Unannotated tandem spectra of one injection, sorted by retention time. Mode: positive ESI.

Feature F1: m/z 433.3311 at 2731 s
425.2095  0.01
416.4289  0.03
415.4497  0.13
397.4111  0.02
389.2704  0.01
383.4290  0.02
375.2307  0.01
363.1953  0.01
322.9519  0.06
320.9475  0.09
319.0162  0.02
314.3864  0.01
307.1966  0.24
303.3319  0.01
293.1226  0.18
289.0796  0.94
286.9864  0.02
275.0719  1.00
209.0027  0.02
148.9334  0.38
141.0401  0.64
127.0611  0.46
99.1337  0.14
85.0451  0.27

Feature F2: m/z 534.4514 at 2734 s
526.1446  0.14
517.5364  0.74
516.5392  1.00
499.4697  0.06
498.7250  0.11
493.4308  0.07
492.5981  0.04
489.9862  0.13
480.4648  0.05
478.3879  0.23
476.6749  0.21
467.1686  0.04
459.4232  0.11
453.2729  0.04
449.1986  0.10
444.4457  0.04
436.5073  0.05
431.2673  0.07
423.6870  0.06
415.1913  0.09
414.2602  0.06
407.2036  0.04
402.2557  0.04
387.4337  0.05
386.3212  0.06
351.3499  0.07
329.3176  0.07
322.2387  0.04
290.2485  0.06
274.3004  0.08
251.2103  0.04
209.1318  0.08
198.0140  0.04
151.1471  0.07
141.0650  0.06
127.0400  0.04

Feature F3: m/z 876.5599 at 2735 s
862.5141  0.15
859.7553  0.71
858.7200  0.77
846.7134  0.26
840.5579  0.29
832.3368  0.37
819.6277  0.29
818.9419  0.33
817.6720  0.86
816.5198  0.26
815.7968  0.23
800.7233  0.72
794.7010  0.36
791.7388  0.61
789.6705  0.55
785.6908  0.14
778.6146  1.00
756.8602  0.18
754.8467  0.20
717.6193  0.22
711.2664  0.14
707.6922  0.14
691.7507  0.34
639.4272  0.18
615.5166  0.15
608.4395  0.17
602.8433  0.23
575.6794  0.21
553.8563  0.25
483.4460  0.23
481.7243  0.31
435.4153  0.16
432.3284  0.16
333.3105  0.17
328.0070  0.16
213.0834  0.20

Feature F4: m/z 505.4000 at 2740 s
497.2291  0.15
496.2884  0.02
487.4565  1.00
478.9597  0.03
469.5576  0.03
463.3669  0.02
449.3694  0.07
448.5201  0.03
446.8655  0.05
445.4017  0.12
443.3735  0.04
431.4236  0.02
421.2727  0.03
420.1989  0.07
417.5035  0.04
407.2433  0.07
405.6502  0.03
397.3216  0.03
381.3417  0.04
375.3380  0.03
361.2613  0.05
357.1565  0.04
353.9674  0.02
351.2772  0.03
295.1389  0.02
291.1849  0.03
269.3081  0.02
237.2890  0.02
206.9654  0.04
179.1217  0.03
165.1079  0.02
152.1017  0.05
137.0362  0.03
130.1367  0.02
126.1462  0.02
107.9359  0.02

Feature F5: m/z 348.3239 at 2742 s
338.1819  0.11
332.0467  0.50
331.3345  0.82
307.3514  0.33
305.8997  0.10
305.2407  0.16
290.0302  0.18
289.2626  0.11
264.3061  1.00
262.9388  0.16
255.9425  0.09
250.0399  0.25
219.2736  0.19
194.1427  0.15
180.1937  0.16
157.0903  0.09
154.1928  0.76
127.0128  0.18
123.1054  0.12
91.0115  0.09
86.0401  0.22

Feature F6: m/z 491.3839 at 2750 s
483.0641  0.51
475.8293  0.12
474.5045  0.85
464.5395  0.16
455.5554  0.27
454.1715  0.14
450.4038  0.09
447.7008  0.19
446.3684  0.50
445.5453  0.29
443.3470  0.17
435.2143  0.11
434.3499  0.13
433.6659  0.35
431.4989  1.00
429.0219  0.48
417.5125  0.32
415.2561  0.28
402.8806  0.29
400.4720  0.10
393.4095  0.15
389.4653  0.12
369.2429  0.14
351.7063  0.26
349.2752  0.15
305.3726  0.12
283.2725  0.32
273.2563  0.19
270.1283  0.12
223.2749  0.11
221.1734  0.13
195.1197  0.09
179.1484  0.10
137.1751  0.11
133.1342  0.13
123.1003  0.10

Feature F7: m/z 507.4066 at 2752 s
507.4088  0.44
498.8736  0.05
495.4220  0.14
490.5359  0.22
489.5988  1.00
488.8375  0.04
477.4930  0.08
471.5675  0.09
461.6693  0.04
451.4234  0.12
449.4738  0.06
448.5173  0.12
447.4645  0.16
446.4119  0.04
434.5228  0.04
433.4590  0.15
422.0816  0.05
419.4371  0.08
409.3819  0.07
407.4749  0.05
367.4348  0.05
365.3767  0.05
359.3778  0.04
319.3387  0.06
271.1459  0.07
259.1833  0.10
253.0790  0.14
244.0571  0.04
237.1815  0.04
235.0316  0.04
225.0391  0.07
193.1819  0.04
183.0139  0.04
181.1259  0.05
153.0756  0.04
131.9663  0.06

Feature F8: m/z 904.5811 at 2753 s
887.7139  0.16
886.9219  0.05
885.6319  0.05
884.6171  0.03
880.4904  0.03
879.5131  0.20
846.6869  0.08
845.6677  0.05
843.6678  0.06
819.6819  0.11
818.8333  0.03
817.7444  0.05
806.7220  0.06
784.7543  0.11
771.7700  0.04
756.7387  0.03
743.5616  0.03
718.6567  0.03
711.9232  0.03
666.5136  0.03
649.3882  0.05
645.5629  0.11
641.6769  0.04
635.4719  0.04
626.7125  0.05
625.6398  0.19
623.1954  0.04
593.2469  0.03
567.1147  0.03
543.3337  0.05
501.1973  0.04
441.3143  0.05
353.2124  0.03
339.3611  0.04
287.8298  0.08
287.0054  1.00

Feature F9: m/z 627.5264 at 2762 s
611.6350  0.01
610.6460  0.03
609.7300  0.05
571.4172  0.02
569.4263  0.03
567.4473  0.02
553.5017  0.03
469.3481  0.01
395.4479  0.01
394.4689  0.03
345.3474  0.01
344.4089  0.03
343.3278  0.03
342.4106  0.04
341.3284  0.70
340.3262  1.00
339.3416  0.59
337.3615  0.01
326.3349  0.01
322.3921  0.02
314.3374  0.08
305.2314  0.01
289.3611  0.01
272.3055  0.01
270.2954  0.06
269.2587  0.06
266.3078  0.02
229.7820  0.02
217.2391  0.01
215.2233  0.01
211.1054  0.01
204.1731  0.03
203.1679  0.04
199.1938  0.01
186.0973  0.02
161.1645  0.02

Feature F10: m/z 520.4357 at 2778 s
512.3936  0.06
504.4422  0.05
503.4540  1.00
502.5257  0.59
501.2603  0.04
488.7387  0.06
485.4332  0.05
484.4273  0.06
465.3484  0.04
464.3077  0.06
463.2451  0.06
462.4190  0.07
460.3734  0.04
458.5533  0.05
457.4755  0.11
447.4526  0.36
446.4379  0.04
435.4883  0.09
431.2137  0.03
404.4721  0.05
397.3753  0.09
362.2971  0.04
353.2148  0.03
321.2996  0.07
307.3340  0.04
263.3214  0.08
252.2971  0.06
244.1596  0.06
237.9878  0.03
216.1420  0.05
181.1133  0.04
178.0636  0.03
177.1608  0.05
169.1721  0.05
149.0737  0.07
138.0981  0.07

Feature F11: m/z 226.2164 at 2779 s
212.1017  0.02
209.2022  0.48
208.2137  1.00
194.2400  0.02
193.2351  0.13
191.2073  0.13
185.0602  0.04
184.1775  0.25
182.9977  0.09
180.2122  0.13
166.2159  0.74
164.1145  0.13
151.8215  0.12
150.1402  0.03
141.1168  0.25
140.1013  0.08
136.0186  0.14
128.0317  0.03
86.0884  0.62
57.0630  0.01

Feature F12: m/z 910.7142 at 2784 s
834.7900  0.19
739.4177  0.42
670.7408  0.22
651.5344  0.62
592.4878  0.18
555.7679  0.23
436.5160  0.23
404.2478  0.19
369.2774  0.24
285.0207  0.52
284.0208  0.46
283.0192  1.00
197.9478  0.18
193.0528  0.17
96.0829  0.18
95.9439  0.20

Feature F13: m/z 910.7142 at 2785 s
902.9755  0.03
894.5121  0.07
893.6705  0.10
858.5369  0.02
851.9261  0.03
827.5797  0.06
826.6628  0.14
801.6359  0.06
769.4954  0.03
750.6531  0.03
749.6028  0.03
715.8610  0.04
652.7083  0.06
651.7236  1.00
650.9499  0.23
649.5498  0.16
648.7224  0.05
647.6290  0.05
644.4272  0.02
629.5538  0.05
623.4633  0.03
613.4711  0.03
599.5231  0.05
581.6105  0.02
576.7507  0.02
483.3745  0.02
465.5248  0.03
369.3797  0.04
351.2676  0.02
329.3488  0.03
302.0830  0.03
295.2745  0.02
286.1148  0.07
284.9069  0.07
284.0525  0.03
283.0232  0.04

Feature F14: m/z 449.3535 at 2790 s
432.4465  0.01
431.4723  0.30
407.4674  0.01
406.3464  0.01
405.4878  0.01
404.3095  0.01
393.4395  0.01
391.4787  0.04
389.4362  0.03
376.3652  0.01
373.4342  0.02
337.2751  0.02
309.1974  0.64
308.1959  0.49
307.2495  0.14
291.1593  0.97
290.1835  0.89
289.3144  0.37
168.1319  0.02
167.0290  0.03
150.9698  0.03
149.9582  0.05
149.0038  0.04
143.0914  0.24
142.0798  0.87
141.0656  1.00
123.1285  0.03
101.1175  0.02
100.1137  0.17
99.0564  0.32
85.0306  0.39
83.0765  0.03

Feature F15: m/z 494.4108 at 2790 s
467.5213  0.21
439.2039  1.00
397.3611  0.25
382.2590  0.22
371.9044  0.31
365.1764  0.35
304.1875  0.23
251.1299  0.26
237.8093  0.26
209.1713  0.25

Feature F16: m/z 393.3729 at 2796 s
393.3757  1.00
375.3619  0.47
357.3528  0.17
291.2681  0.13
267.2319  0.10
263.2378  0.10
249.2215  0.14
235.2053  0.10
225.1859  0.13
221.1896  0.15
211.1697  0.09
207.1747  0.20
197.1536  0.17
193.1945  0.09
193.1587  0.09
189.1628  0.10
183.1380  0.58
179.1794  0.22
179.1427  0.14
165.1638  0.21
165.1271  0.15
163.1488  0.09
155.1066  0.12
151.1485  0.31
150.0267  0.11
149.0237  0.13
141.0908  0.09
137.1324  0.59
137.0967  0.11
125.1324  0.11
123.1168  0.51
113.0594  0.13
111.1166  0.20
109.1009  0.54
97.1008  0.26
95.0852  0.38

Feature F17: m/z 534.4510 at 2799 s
525.4213  0.12
518.1937  0.05
517.4069  0.73
516.4594  1.00
504.8242  0.06
489.5692  0.13
488.5602  0.06
479.3316  0.04
475.4170  0.23
474.5215  0.22
471.4920  0.14
464.6712  0.07
460.4389  0.05
453.3217  0.09
447.4214  0.40
446.1357  0.04
444.6812  0.07
439.4655  0.09
407.3559  0.08
406.2689  0.09
403.4204  0.05
382.4182  0.07
365.3539  0.08
343.3633  0.05
326.3576  0.04
313.1950  0.04
296.6874  0.11
281.0960  0.05
269.2058  0.04
259.0739  0.09
228.1567  0.05
227.2668  0.05
195.1032  0.05
192.1788  0.04
187.1700  0.04
171.1603  0.16

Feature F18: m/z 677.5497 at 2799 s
186.0777  0.12
185.0769  0.28
184.0734  1.00
124.9997  0.03

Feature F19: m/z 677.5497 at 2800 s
659.6624  0.17
621.5075  0.02
619.6333  0.01
185.9942  0.16
184.9970  0.41
183.9964  1.00

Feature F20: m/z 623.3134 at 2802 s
614.0933  0.01
606.3446  1.00
605.7039  0.22
604.9197  0.07
603.9787  0.02
588.4702  0.02
567.4656  0.04
565.7078  0.01
563.5421  0.01
521.6201  0.01
371.0540  0.04
322.0453  0.35
267.2269  0.51
249.2844  0.05
137.0696  0.01

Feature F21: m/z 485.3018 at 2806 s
477.0887  0.06
469.0709  0.04
468.4384  0.31
467.4797  1.00
466.7003  0.15
457.2770  0.06
453.5549  0.03
450.4942  0.11
443.4961  0.03
440.5291  0.11
439.4265  0.03
429.3760  0.08
428.4638  0.05
427.4390  0.25
425.4987  0.10
411.4156  0.09
408.3992  0.03
404.1076  0.03
394.3405  0.03
389.4026  0.03
384.8070  0.04
359.3695  0.07
350.3372  0.05
329.3486  0.06
289.0873  0.03
268.2466  0.04
267.0897  0.06
265.1513  0.04
239.2499  0.05
235.2401  0.06
223.2644  0.04
218.1415  0.03
217.2586  0.07
213.1390  0.03
188.1687  0.06
149.1288  0.03

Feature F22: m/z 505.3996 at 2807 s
489.3092  0.05
488.1937  0.07
487.5256  1.00
486.4701  0.14
477.5152  0.13
460.4774  0.04
458.7684  0.04
447.5291  0.05
444.5129  0.05
427.5066  0.05
407.4273  0.16
393.3468  0.06
389.6631  0.05
378.3687  0.08
363.3875  0.04
360.3697  0.06
357.3278  0.04
317.1512  0.10
315.3278  0.04
289.2448  0.02
277.2588  0.02
269.2913  0.02
205.1026  0.08
200.0988  0.06
168.9051  0.05
167.0132  0.03
163.0486  0.07
151.1447  0.02

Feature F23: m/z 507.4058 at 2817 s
499.0997  0.02
490.5886  0.13
489.5305  1.00
479.7021  0.03
475.6735  0.02
471.7338  0.03
465.3874  0.04
462.4968  0.02
461.5636  0.13
449.3771  0.08
448.4749  0.10
447.3977  0.13
445.6685  0.02
433.4932  0.10
419.5081  0.03
417.6705  0.02
410.3168  0.03
409.4211  0.15
405.4008  0.04
337.4092  0.02
323.3094  0.02
309.1249  0.02
279.1932  0.02
271.1466  0.05
266.2807  0.02
253.0326  0.13
252.3087  0.02
251.2888  0.09
243.0254  0.03
235.1830  0.03
225.0342  0.06
223.1025  0.03
201.0784  0.03
177.0784  0.04
169.0632  0.03
164.9932  0.03

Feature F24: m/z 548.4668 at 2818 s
540.1979  0.50
532.6372  0.05
531.6273  0.48
530.5185  0.98
516.7488  0.08
513.5129  0.12
512.5891  0.20
507.0972  0.05
504.4507  0.06
503.5269  0.14
493.3620  1.00
490.4428  0.16
489.3391  0.14
488.5021  0.14
487.5528  0.05
479.3657  0.07
471.5522  0.10
464.4083  0.05
461.3404  0.09
448.4286  0.05
447.4849  0.05
443.4016  0.05
436.2963  0.09
420.7097  0.07
394.7448  0.05
392.3819  0.05
348.3247  0.15
322.2274  0.05
313.3651  0.24
289.2253  0.07
270.2635  0.14
243.1329  0.06
221.1547  0.06
219.1812  0.07
210.1823  0.09
135.0399  0.06

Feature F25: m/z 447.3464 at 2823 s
307.1801  0.31
289.1252  1.00
287.8214  0.03
286.7236  0.01
166.9507  0.01
148.9474  0.04
141.0649  0.76
99.0772  0.18
85.0820  0.22
83.0465  0.01

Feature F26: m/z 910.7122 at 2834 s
893.9425  0.02
892.5264  0.07
852.5515  0.03
851.4135  0.02
850.4940  0.02
826.5804  0.13
825.6274  0.02
824.6190  0.01
823.4948  0.02
810.6690  0.02
798.6062  0.02
748.6270  0.01
741.3050  0.01
669.6048  0.04
668.6135  0.04
667.6816  0.01
654.5269  0.02
651.5803  0.21
650.6746  1.00
649.5969  0.26
648.6180  0.06
629.5927  0.10
628.6676  0.27
627.3675  0.07
578.0045  0.01
552.4749  0.02
547.5114  0.01
469.7544  0.03
432.2730  0.01
360.8719  0.02
298.9962  0.02
285.0531  0.04
284.0228  0.13
282.9635  0.66
265.0111  0.03
203.0274  0.02

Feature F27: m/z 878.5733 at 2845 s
869.4961  0.03
861.7495  0.15
860.6046  0.21
836.4288  0.04
834.7275  0.05
832.6729  0.04
829.8374  0.02
821.7957  0.03
820.5120  0.16
819.6415  0.08
818.6732  0.03
816.6196  0.03
797.6210  0.07
793.6064  0.34
792.5389  0.20
791.4446  1.00
762.7587  0.06
719.7709  0.02
704.4984  0.03
697.6508  0.05
691.8133  0.02
669.4305  0.03
665.5173  0.02
620.4646  0.04
618.9656  0.03
595.3480  0.04
566.1799  0.03
553.5340  0.02
492.4291  0.03
462.3989  0.04
411.1803  0.02
388.0597  0.04
309.0394  0.04
300.2290  0.05
287.0023  0.23
183.9842  0.06

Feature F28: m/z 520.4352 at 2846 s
511.6823  0.12
504.1799  0.03
503.4663  1.00
502.5318  0.89
498.3513  0.03
492.5231  0.03
488.4974  0.07
484.4995  0.03
478.1346  0.03
475.3249  0.04
465.4092  0.05
464.4274  0.17
463.3033  0.09
460.4012  0.12
447.3286  0.29
446.4224  0.07
443.3283  0.02
436.1450  0.04
435.2543  0.04
418.4563  0.03
406.2657  0.04
392.7625  0.05
380.3997  0.04
378.3123  0.03
376.4452  0.02
363.4456  0.02
352.4288  0.03
313.2525  0.03
296.2745  0.05
293.2319  0.03
264.2828  0.17
257.2687  0.03
252.1831  0.02
200.1951  0.03
194.1214  0.05
168.0887  0.03

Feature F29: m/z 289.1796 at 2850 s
273.2228  0.04
271.3244  1.00
261.2315  0.19
254.0987  0.07
248.3023  0.08
234.2456  0.06
230.0278  0.05
229.1888  0.15
227.1046  0.17
219.1292  0.27
211.1404  0.03
187.1987  0.11
181.1951  0.05
177.0097  0.05
163.2130  0.17
136.0106  0.07
123.0844  0.04
119.0201  0.03
110.0549  0.13
107.1479  0.25
106.1142  0.68
105.1195  0.03
95.0730  0.18
89.0502  0.03
88.1094  0.24

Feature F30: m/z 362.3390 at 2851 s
345.4007  1.00
327.3264  0.18
320.2550  0.13
307.3274  0.38
303.2371  0.36
301.3311  0.10
290.2702  0.14
287.3213  0.07
270.3241  0.26
263.2194  0.05
252.3163  0.16
251.1832  0.17
249.2754  0.06
236.2072  0.12
234.2112  0.21
231.1087  0.09
220.2745  0.13
193.2300  0.08
191.1909  0.15
151.0731  0.15
149.0852  0.08
146.9767  0.06
110.0307  0.05
109.0341  0.08

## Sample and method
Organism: Homo sapiens
Acquired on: LTQ Orbitrap Velos
Preparation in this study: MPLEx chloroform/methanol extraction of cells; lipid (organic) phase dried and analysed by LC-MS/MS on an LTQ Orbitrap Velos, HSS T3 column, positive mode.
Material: primary lung fibroblasts
Treatment: mock infection (no virus)
Time: 36 h
Method: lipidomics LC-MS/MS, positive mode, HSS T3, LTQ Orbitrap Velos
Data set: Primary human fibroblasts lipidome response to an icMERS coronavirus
